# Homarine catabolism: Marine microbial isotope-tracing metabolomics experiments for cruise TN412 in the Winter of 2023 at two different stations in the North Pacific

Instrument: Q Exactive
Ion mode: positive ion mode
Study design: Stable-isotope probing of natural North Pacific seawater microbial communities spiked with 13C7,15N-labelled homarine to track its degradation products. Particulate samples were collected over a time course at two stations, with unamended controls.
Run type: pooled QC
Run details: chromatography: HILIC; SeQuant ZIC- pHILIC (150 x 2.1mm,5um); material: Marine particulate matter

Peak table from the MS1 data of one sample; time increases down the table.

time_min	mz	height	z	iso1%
8.30	125.107	2.3e5	-	-
8.30	69.045	2.2e5	-	-
8.30	94.066	1.9e5	-	-
8.30	217.108	1.9e5	-	-
8.30	60.045	1.8e5	-	-
8.30	279.157	1.7e5	-	-
8.30	244.119	1.7e5	-	-
8.30	170.129	1.7e5	-	-
8.30	218.139	1.6e5	-	-
8.30	245.150	1.6e5	-	-
8.30	230.140	1.5e5	-	-
8.30	270.147	1.4e5	-	-
8.30	141.113	1.4e5	-	-
8.30	187.108	1.3e5	-	-
8.30	144.102	1.3e5	-	-
8.30	72.045	1.2e5	-	-
8.30	91.051	1.2e5	-	-
8.30	196.082	1.2e5	-	-
8.30	262.142	1.1e5	-	-
8.30	96.045	1.1e5	-	-
8.30	88.051	1.1e5	-	-
8.30	82.066	1.0e5	-	-
8.30	231.123	1.0e5	-	-
8.30	93.045	1.0e5	-	-
8.30	198.087	1.0e5	-	-
8.30	96.081	9.5e4	-	-
8.30	162.113	9.2e4	-	-
8.30	178.072	9.1e4	-	-
8.30	257.152	8.1e4	-	-
8.30	139.050	7.6e4	-	-
8.30	159.066	7.4e4	-	-
8.32	186.039	3.1e5	-	-
8.32	133.032	1.5e5	-	-
8.32	353.936	5.4e4	-	-
8.32	104.053	5.1e4	-	-
8.33	173.129	1.7e5	-	-
8.33	231.029	8.8e4	-	-
8.33	445.165	7.5e4	-	-
8.33	318.951	7.4e4	-	-
8.33	382.058	5.3e4	-	-
8.33	192.952	5.2e4	-	-
8.33	180.952	4.4e4	-	-
8.33	397.127	3.2e4	-	-
8.35	125.038	3.2e5	-	-
8.35	354.051	2.0e5	-	-
8.35	315.158	5.3e4	-	-
8.35	193.021	3.8e4	-	-
8.35	195.996	3.4e4	-	-
8.35	190.002	3.1e4	-	-
8.36	199.058	8.5e4	-	-
8.39	314.146	3.5e4	-	-
8.39	282.030	3.5e4	-	-
8.41	292.074	8.0e4	-	-
8.42	146.081	4.6e4	-	-
8.42	144.066	4.5e4	-	-
8.42	332.097	4.2e4	-	-
8.42	210.950	4.1e4	-	-
8.42	111.805	3.6e4	-	-
8.44	138.043	8.4e4	-	-
8.44	340.348	4.7e4	-	-
8.44	114.128	4.2e4	-	-
8.46	269.088	3.1e5	1	11
8.46	160.097	3.0e5	1	9
8.46	123.021	5.8e4	-	-
8.46	210.962	3.5e4	-	-
8.46	163.013	3.2e4	-	-
8.47	149.023	3.1e5	-	-
8.47	113.000	9.8e4	-	-
8.47	152.071	7.9e4	-	-
8.47	307.044	6.9e4	-	-
8.47	502.158	3.6e4	-	-
8.47	162.985	3.2e4	-	-
8.49	123.067	8.2e4	-	-
8.49	213.094	7.4e4	-	-
8.49	167.093	3.4e4	-	-
8.49	121.958	3.2e4	-	-
8.52	276.934	3.3e4	-	-
8.53	229.995	6.9e4	-	-
8.53	179.093	5.2e4	-	-
8.53	112.175	4.0e4	-	-
8.55	205.097	1.6e5	-	-
8.55	136.087	8.9e4	-	-
8.55	261.121	5.9e4	-	-
8.55	148.087	4.6e4	-	-
8.55	202.109	4.2e4	-	-
8.55	175.098	3.7e4	-	-
8.55	154.098	3.6e4	-	-
8.55	193.109	3.5e4	-	-
8.55	165.077	3.5e4	-	-
8.56	188.071	1.9e5	1	14
8.56	113.110	1.2e5	-	-
8.56	168.078	3.3e4	-	-
8.58	250.051	1.4e5	-	-
8.60	228.961	5.1e4	-	-
8.60	208.100	4.1e4	-	-
8.60	195.123	3.6e4	-	-
8.61	159.157	6.1e4	-	-
8.63	201.025	3.4e4	-	-
8.64	399.109	4.6e4	-	-
8.66	109.102	3.3e4	-	-
